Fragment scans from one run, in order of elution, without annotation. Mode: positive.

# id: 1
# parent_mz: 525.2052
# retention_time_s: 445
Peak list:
53.055|127
70.063|127
120.047|1000
136.067|382
214.077|382
214.264|127
241.104|127
245.070|127
259.101|127
272.140|127
275.022|127
277.117|255
325.104|127
329.099|255
343.125|255
348.081|127
384.028|127
386.041|127
388.151|382
405.224|127
410.028|127
428.062|127
437.085|127
439.489|127
474.168|127
479.187|127
484.255|255
508.010|127
//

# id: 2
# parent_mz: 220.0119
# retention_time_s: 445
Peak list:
44.051|1000
60.045|500
77.041|500
82.067|500
84.084|500
93.069|500
111.068|500
130.846|500
136.932|500
145.187|428
146.913|428
148.012|428
148.966|428
154.058|1000
156.081|428
157.020|428
158.956|500
159.077|428
162.097|428
164.937|428
166.897|428
167.102|500
169.072|428
169.185|428
170.086|428
174.070|500
185.026|500
203.035|500
//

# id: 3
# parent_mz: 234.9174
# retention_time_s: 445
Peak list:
41.041|81
45.034|81
46.066|81
56.053|162
57.056|81
58.064|81
60.089|81
66.882|81
78.036|162
79.036|81
80.054|81
83.042|162
84.048|243
85.047|405
92.961|81
102.060|81
106.037|162
110.075|81
111.047|81
112.050|81
118.920|81
123.058|1000
124.062|1000
127.078|81
127.986|81
129.058|81
130.064|81
136.069|162
//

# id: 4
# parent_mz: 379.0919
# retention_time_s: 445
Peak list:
42.033|58
44.953|58
49.079|50
53.894|50
54.079|50
56.053|58
70.073|58
87.056|58
110.073|58
123.061|116
124.064|58
125.046|58
129.106|58
130.050|58
143.915|58
150.043|58
152.057|58
156.050|58
167.071|1000
182.011|58
184.081|58
194.818|58
277.960|58
281.000|58
281.111|58
336.919|58
345.119|58
376.015|58
//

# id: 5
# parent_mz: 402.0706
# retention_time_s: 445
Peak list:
44.050|729
57.062|146
63.951|146
72.083|146
97.035|292
112.062|146
115.035|146
116.073|146
124.033|146
130.825|146
136.065|438
137.036|146
142.034|1000
167.071|146
184.085|146
190.018|146
207.267|146
208.004|146
214.925|146
219.811|146
242.087|146
250.107|146
251.108|583
267.750|146
287.988|292
288.833|146
295.165|146
301.113|146
//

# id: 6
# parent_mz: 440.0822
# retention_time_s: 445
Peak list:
66.063|200
71.057|200
72.078|200
84.042|200
89.989|200
96.025|200
97.031|200
150.081|1000
156.800|200
186.100|200
196.069|400
199.068|400
208.071|600
213.128|200
226.068|200
243.059|400
245.063|200
246.074|200
260.125|200
269.907|200
288.016|200
298.976|200
303.182|200
313.151|200
329.186|200
332.025|200
342.012|200
362.978|200
//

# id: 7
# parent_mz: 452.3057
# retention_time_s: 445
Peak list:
59.060|333
69.097|333
84.080|1000
113.841|333
123.062|333
125.006|333
128.884|333
135.173|333
136.070|1000
163.059|333
179.059|333
192.044|333
199.110|333
201.018|333
231.074|333
239.118|333
243.052|333
254.126|333
255.153|333
279.187|333
280.129|333
282.137|333
287.881|333
288.098|333
292.071|333
305.086|333
315.783|333
323.077|333
//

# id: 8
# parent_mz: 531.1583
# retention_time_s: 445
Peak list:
84.088|70
86.098|70
136.067|70
184.077|1000
187.118|70
318.353|70
348.089|70
//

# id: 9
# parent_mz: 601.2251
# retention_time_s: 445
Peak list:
51.950|67
72.078|67
86.099|67
164.010|67
178.085|134
184.087|134
195.116|67
211.092|67
213.130|267
215.152|67
286.178|67
287.983|67
297.124|67
310.196|134
320.835|67
339.040|67
348.147|67
357.773|67
363.795|67
407.247|1000
416.164|67
422.316|67
426.163|67
434.219|67
452.674|67
454.149|67
488.287|134
504.307|134
//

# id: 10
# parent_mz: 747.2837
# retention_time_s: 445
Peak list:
180.093|1000
444.041|128
//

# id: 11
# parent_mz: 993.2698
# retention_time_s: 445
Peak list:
43.961|95
151.074|47
180.095|236
190.911|47
200.079|47
216.194|47
224.189|47
260.962|47
309.234|47
406.037|47
423.105|47
428.240|47
437.173|47
444.038|47
445.295|47
460.517|47
464.125|47
566.218|95
613.398|95
615.296|47
622.246|47
628.153|47
635.536|47
646.188|142
747.431|95
852.154|95
975.254|95
993.260|1000
//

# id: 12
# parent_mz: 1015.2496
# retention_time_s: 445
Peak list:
114.996|129
122.102|129
136.082|129
204.102|129
232.842|259
259.074|129
274.149|129
275.302|129
336.885|129
339.195|129
389.187|129
458.135|129
502.513|129
556.392|129
588.988|129
595.792|129
602.120|129
620.501|129
639.507|129
640.118|129
641.933|129
676.023|129
728.712|129
745.285|129
805.234|129
829.764|259
993.274|1000
1015.248|646
//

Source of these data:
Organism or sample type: Homo sapiens
Acquired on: ABI Sciex 6600 TripleTOF
Preparation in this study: Cells extracted with acetonitrile:methanol:water 2:2:1 with labeled internal standards, homogenized, sonicated, dried, reconstituted in 50% acetonitrile; HILIC (BEH Amide) UPLC with TripleTOF 6600 IDA, positive mode.
Sample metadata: genotype: YEATS5 knockdown; material: breast cancer cells; strain: MCF-7; sample source: MCF-7 cell
Project: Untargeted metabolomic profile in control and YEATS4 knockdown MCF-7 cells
